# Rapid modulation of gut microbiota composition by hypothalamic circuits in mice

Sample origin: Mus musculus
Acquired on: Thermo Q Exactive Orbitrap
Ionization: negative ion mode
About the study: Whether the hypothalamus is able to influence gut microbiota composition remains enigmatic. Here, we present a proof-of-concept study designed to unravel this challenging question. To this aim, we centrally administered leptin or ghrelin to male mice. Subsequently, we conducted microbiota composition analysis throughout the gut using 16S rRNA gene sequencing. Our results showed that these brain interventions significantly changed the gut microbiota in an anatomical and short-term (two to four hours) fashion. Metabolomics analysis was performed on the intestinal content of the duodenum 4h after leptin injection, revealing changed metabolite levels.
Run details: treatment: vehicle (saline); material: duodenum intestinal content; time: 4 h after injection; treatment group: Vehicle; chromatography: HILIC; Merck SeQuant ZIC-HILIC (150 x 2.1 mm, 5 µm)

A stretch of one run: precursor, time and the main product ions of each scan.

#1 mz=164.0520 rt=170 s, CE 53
strong (>30%): 128.037 91.990
medium (5-30%): 164.052 93.868 85.983 65.096

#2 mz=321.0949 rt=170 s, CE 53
strong (>30%): 160.045 91.995 91.989
medium (5-30%): 214.243

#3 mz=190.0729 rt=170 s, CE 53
strong (>30%): 110.943 96.084 91.994 91.989 79.958 53.036 52.035

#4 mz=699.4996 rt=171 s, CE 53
strong (>30%): 699.502 78.959
medium (5-30%): 647.620 584.124 433.436 279.233 255.234 197.960 175.013 151.053 91.991

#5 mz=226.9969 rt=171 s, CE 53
strong (>30%): 208.697 159.225 137.832 125.371 114.626 112.990 91.993 80.803 79.550 78.693 72.245 54.663

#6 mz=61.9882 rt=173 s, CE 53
strong (>30%): 61.988

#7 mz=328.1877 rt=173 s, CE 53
strong (>30%): 328.189 153.105 96.034 91.990 74.025
medium (5-30%): 301.772 272.738 236.102 169.136

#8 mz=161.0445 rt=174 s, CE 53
strong (>30%): 161.048 91.990
medium (5-30%): 109.115 91.996 76.056

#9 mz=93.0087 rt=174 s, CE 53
strong (>30%): 93.010 65.999 65.015
medium (5-30%): 81.927

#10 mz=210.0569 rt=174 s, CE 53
strong (>30%): 164.053 153.934 104.883 64.946

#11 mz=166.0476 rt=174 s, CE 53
strong (>30%): 147.041 91.992

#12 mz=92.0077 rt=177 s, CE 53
strong (>30%): 75.339 63.513 63.002 59.078 51.233 50.446

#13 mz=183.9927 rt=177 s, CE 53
strong (>30%): 69.999 68.996
medium (5-30%): 113.991 96.064 75.021

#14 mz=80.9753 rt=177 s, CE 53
strong (>30%): 61.376 60.225

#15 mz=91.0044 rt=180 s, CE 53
strong (>30%): 80.123 60.331 58.814

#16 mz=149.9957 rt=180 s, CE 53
strong (>30%): 149.996 135.569 106.006
medium (5-30%): 142.218 141.782 88.765 79.450 63.728

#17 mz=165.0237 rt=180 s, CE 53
strong (>30%): 80.966
medium (5-30%): 100.672 95.670 79.958 72.654 68.937 66.489
weak (<5%): 56.460 52.534

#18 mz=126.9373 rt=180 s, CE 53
strong (>30%): 82.947
medium (5-30%): 99.442 95.801 67.623 56.115 54.507 52.688 50.168

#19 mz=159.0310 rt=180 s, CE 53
strong (>30%): 90.748 72.182 66.852 66.435 57.034 57.024 51.588

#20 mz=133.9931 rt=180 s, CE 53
strong (>30%): 91.990 80.966
medium (5-30%): 133.994 124.147 79.958 60.999

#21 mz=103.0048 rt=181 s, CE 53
strong (>30%): 59.014
medium (5-30%): 100.522 89.610 63.903 61.369 59.352 54.418

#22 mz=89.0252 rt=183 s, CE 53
strong (>30%): 89.025
weak (<5%): 87.009 71.014

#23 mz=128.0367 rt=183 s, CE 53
strong (>30%): 128.037
medium (5-30%): 113.923 113.511 89.890 64.130 62.643 56.269 50.854
weak (<5%): 58.329 54.223

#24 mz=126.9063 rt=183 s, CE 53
strong (>30%): 126.907
medium (5-30%): 82.947
weak (<5%): 91.993 65.886

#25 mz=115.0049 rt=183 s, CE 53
strong (>30%): 91.992
medium (5-30%): 90.566 83.700 76.633 71.014 64.621

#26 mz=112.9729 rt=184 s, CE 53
strong (>30%): 68.996
medium (5-30%): 112.973 81.954

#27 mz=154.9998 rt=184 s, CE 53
strong (>30%): 111.524 103.598 97.406 87.016 78.986 69.793 55.489 55.019

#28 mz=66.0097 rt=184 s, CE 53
strong (>30%): 66.010
weak (<5%): 62.872 62.650 58.977 52.112

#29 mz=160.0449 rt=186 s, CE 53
strong (>30%): 160.045 101.061 91.991 66.914 63.963 57.052

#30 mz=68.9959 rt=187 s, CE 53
strong (>30%): 55.501

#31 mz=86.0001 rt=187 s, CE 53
strong (>30%): 86.000

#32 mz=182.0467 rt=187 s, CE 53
strong (>30%): 138.058 108.047 91.989
medium (5-30%): 99.816 96.668 86.340 70.302 55.570 52.159

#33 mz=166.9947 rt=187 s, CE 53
strong (>30%): 140.445 72.844 68.996
medium (5-30%): 61.227 52.075

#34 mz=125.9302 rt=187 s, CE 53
strong (>30%): 125.931 116.394 71.459 70.679 62.629 55.586 55.282 52.417 51.609

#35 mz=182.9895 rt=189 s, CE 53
strong (>30%): 68.996
medium (5-30%): 112.987

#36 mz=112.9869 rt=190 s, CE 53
strong (>30%): 68.996
medium (5-30%): 81.954
weak (<5%): 112.987 97.949 91.991 81.962

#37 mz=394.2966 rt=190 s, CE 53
strong (>30%): 158.863 91.990 79.957 66.882 61.967

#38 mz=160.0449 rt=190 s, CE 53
strong (>30%): 105.674 84.756 58.321

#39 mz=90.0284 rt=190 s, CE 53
strong (>30%): 90.029
medium (5-30%): 85.966 80.891 80.001 78.063 73.944 73.909 72.099 63.040 60.912 59.076 57.968 56.999 55.972 54.970 52.047 50.904

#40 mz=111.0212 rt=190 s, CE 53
strong (>30%): 79.958
medium (5-30%): 95.953 80.966

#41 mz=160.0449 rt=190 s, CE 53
strong (>30%): 152.869 91.992 52.989 52.973

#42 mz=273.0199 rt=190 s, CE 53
strong (>30%): 112.988 91.989 68.996
medium (5-30%): 188.089 98.119 91.994 79.987 78.882

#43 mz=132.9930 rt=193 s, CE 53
strong (>30%): 68.996
medium (5-30%): 112.987 81.989

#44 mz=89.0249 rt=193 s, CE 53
strong (>30%): 89.025
weak (<5%): 87.009 71.014

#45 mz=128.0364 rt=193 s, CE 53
strong (>30%): 128.037
medium (5-30%): 91.993 79.540 64.351 52.788 51.138

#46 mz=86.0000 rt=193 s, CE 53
strong (>30%): 84.423 71.683 70.561

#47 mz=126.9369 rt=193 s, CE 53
strong (>30%): 126.907

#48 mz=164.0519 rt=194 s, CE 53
strong (>30%): 155.014 142.182 137.947 136.141 91.990

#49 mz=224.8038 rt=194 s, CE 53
strong (>30%): 224.804 126.906
medium (5-30%): 171.034 115.086 91.993

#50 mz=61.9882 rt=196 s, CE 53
strong (>30%): 61.988

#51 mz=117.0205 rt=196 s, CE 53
strong (>30%): 91.990
medium (5-30%): 88.654 67.335 62.113 60.054 60.045 53.254 50.755

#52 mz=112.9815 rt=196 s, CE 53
strong (>30%): 81.954 68.996
medium (5-30%): 112.981 97.949 81.961
weak (<5%): 82.962 79.958

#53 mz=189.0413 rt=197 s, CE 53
strong (>30%): 129.021 120.921 99.010 91.990 68.999

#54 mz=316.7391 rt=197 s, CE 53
strong (>30%): 126.907
medium (5-30%): 316.741 315.102 311.105 195.075 150.083 115.038

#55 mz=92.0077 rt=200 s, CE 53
strong (>30%): 74.919 60.859 56.295 54.348

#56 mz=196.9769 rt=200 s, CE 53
strong (>30%): 179.969 115.153 107.870 100.014 96.961 91.991 80.966 60.017 59.014

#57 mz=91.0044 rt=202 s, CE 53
strong (>30%): 61.038 53.275

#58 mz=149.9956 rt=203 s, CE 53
strong (>30%): 149.996 106.006
medium (5-30%): 94.080 59.829 53.531

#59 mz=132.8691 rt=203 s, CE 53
strong (>30%): 132.869 68.996
medium (5-30%): 112.987 91.994 91.988

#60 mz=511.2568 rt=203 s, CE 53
strong (>30%): 511.256 79.958
medium (5-30%): 124.009 106.982 91.989 80.966
weak (<5%): 418.200 407.186 373.805 373.114 190.796 80.958

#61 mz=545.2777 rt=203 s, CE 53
strong (>30%): 545.278 96.961 79.958
medium (5-30%): 80.966
weak (<5%): 533.111 355.269 340.863 270.771 74.982

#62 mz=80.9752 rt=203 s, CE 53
strong (>30%): 77.161 75.421 67.562 62.790

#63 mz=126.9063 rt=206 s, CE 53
strong (>30%): 126.906 82.947
weak (<5%): 99.116

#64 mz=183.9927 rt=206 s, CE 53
strong (>30%): 69.999 68.996
medium (5-30%): 113.990 112.987 91.990
weak (<5%): 176.100 58.009 50.046

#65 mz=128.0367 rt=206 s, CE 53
strong (>30%): 128.037 91.993
medium (5-30%): 119.211 97.668 56.668 53.388

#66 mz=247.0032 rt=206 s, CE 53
strong (>30%): 109.018
medium (5-30%): 167.048 130.834 124.042 56.965

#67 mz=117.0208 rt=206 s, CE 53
strong (>30%): 100.880 91.991 72.993 54.919

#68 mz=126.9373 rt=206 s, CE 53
strong (>30%): 91.991 82.947
medium (5-30%): 100.046 73.013

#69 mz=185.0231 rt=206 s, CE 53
strong (>30%): 136.413 116.720 91.993 79.150 69.999 68.996 65.152 63.578 63.471 60.803
medium (5-30%): 50.550

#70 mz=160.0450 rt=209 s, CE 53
strong (>30%): 155.617 127.132 108.407 87.111 69.644 67.546

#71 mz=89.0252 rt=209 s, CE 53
strong (>30%): 89.025
weak (<5%): 87.009 71.014

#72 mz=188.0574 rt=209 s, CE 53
strong (>30%): 155.193 141.996 103.061 102.057 91.993 91.987 59.014

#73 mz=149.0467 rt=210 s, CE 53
strong (>30%): 71.014 59.014
medium (5-30%): 69.059 67.679 56.097

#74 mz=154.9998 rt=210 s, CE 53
strong (>30%): 91.989 55.019
medium (5-30%): 75.061 58.945
